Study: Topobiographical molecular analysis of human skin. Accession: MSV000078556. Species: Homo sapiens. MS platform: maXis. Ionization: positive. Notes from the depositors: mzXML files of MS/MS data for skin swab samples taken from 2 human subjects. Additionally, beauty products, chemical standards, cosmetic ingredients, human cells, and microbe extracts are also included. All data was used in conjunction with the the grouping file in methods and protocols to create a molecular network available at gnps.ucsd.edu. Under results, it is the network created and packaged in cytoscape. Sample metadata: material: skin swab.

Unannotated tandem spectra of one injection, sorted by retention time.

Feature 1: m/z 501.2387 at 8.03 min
over 60%: [141.1119; 177.0874]
25 to 60%: [105.0315; 140.9835; 155.1414; 167.0089; 181.1205; 197.0723; 198.1119; 209.1143; 209.1557; 211.1415; 269.8563; 295.2247; 313.2730; 321.2763; 339.3120; 359.6742; 363.2538; 482.4395; 499.3349; 499.3654]

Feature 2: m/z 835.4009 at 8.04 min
over 60%: [485.2849]
25 to 60%: [486.2844; 599.2849]
5 to 25%: [105.0325; 111.0420; 111.0790; 177.0889; 184.0757; 365.1419; 385.2332; 423.1991; 473.3484; 487.2960; 488.2913; 513.2863; 593.6824; 596.3157; 600.2816; 617.2878; 618.2908; 619.2967; 831.4786]

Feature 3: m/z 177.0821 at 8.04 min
over 60%: [105.0311]
25 to 60%: [123.0413]
5 to 25%: [104.9714; 106.0336; 116.9719; 124.0447]

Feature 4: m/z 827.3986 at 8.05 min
over 60%: [485.2852]
5 to 25%: [365.1342; 486.2871; 577.2964]
up to 5%: [177.0885]

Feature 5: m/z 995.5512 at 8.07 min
over 60%: [993.4795]
25 to 60%: [177.0851; 485.2852; 923.5275; 991.6440]
5 to 25%: [105.0345; 201.1131; 377.1892; 378.2131; 417.1917; 486.2784; 496.2577; 501.2973; 509.2729; 563.3510; 617.2971; 651.3146; 709.4101; 723.3865; 869.4498; 871.4388; 992.6374]

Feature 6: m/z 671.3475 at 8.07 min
over 60%: [362.2238; 652.4541; 668.4451; 669.3590; 669.5255]
25 to 60%: [113.0933; 125.0931; 128.0332; 142.9924; 177.0921; 202.0942; 205.1098; 269.0893; 283.1553; 293.1616; 323.2249; 375.2148; 382.2216; 383.2134; 456.3135; 640.4940; 669.4371]

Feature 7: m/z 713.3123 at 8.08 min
over 60%: [177.0893; 365.1326]
25 to 60%: [105.0323; 337.1048; 366.1409; 377.1941; 378.1992]
5 to 25%: [123.0429; 123.1120; 133.0853; 178.0905; 196.9978; 214.1217; 321.9537; 338.1043; 367.1382; 379.1984; 400.1795; 401.2236; 509.2970; 573.1760; 692.3733]

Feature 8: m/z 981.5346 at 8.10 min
over 60%: [563.3514; 641.3123; 695.3596; 709.4098; 978.6282]
25 to 60%: [111.0443; 201.1109; 255.1598; 273.1664; 341.2664; 401.2157; 441.2095; 495.2577; 509.3031; 523.3524; 541.3688; 710.4200; 763.4598; 764.4725; 841.4225; 977.6223; 979.6101]

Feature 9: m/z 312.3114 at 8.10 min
over 60%: [149.0587]
25 to 60%: [105.0313]
5 to 25%: [127.1417; 143.0828; 144.0547; 144.9773; 183.0360; 191.9896; 211.1732; 229.0744; 308.2611; 310.1330; 310.3070]

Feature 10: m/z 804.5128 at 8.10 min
over 60%: [459.3214; 787.5188]
25 to 60%: [111.0426; 129.0543; 215.1253; 341.2646; 429.2478; 515.3143; 555.3879; 643.3663; 769.5073; 788.5215]
5 to 25%: [101.0570; 197.1135; 365.1324; 460.3214; 469.2331; 485.2854; 573.3972; 577.3755; 644.3682; 701.4493]

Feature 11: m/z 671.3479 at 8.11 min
over 60%: [383.2021; 401.2128; 639.4424]
25 to 60%: [105.0307; 213.1070; 253.1656; 483.3638]
5 to 25%: [105.0488; 107.0841; 153.0855; 175.0950; 177.0837; 178.0893; 227.1212; 327.2452; 332.1574; 377.2085; 402.2121; 469.3471; 617.4983; 643.4509; 667.9066]

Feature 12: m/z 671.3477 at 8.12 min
over 60%: [177.0896; 383.2028; 401.2119]
25 to 60%: [105.0322; 111.0421; 213.1098; 227.1255; 417.2448; 470.3688; 483.3685; 639.4411; 669.4749]
5 to 25%: [163.0736; 171.0983; 178.0906; 205.0855; 222.1347; 384.2126; 386.9081; 395.2607; 637.4288; 657.4633]
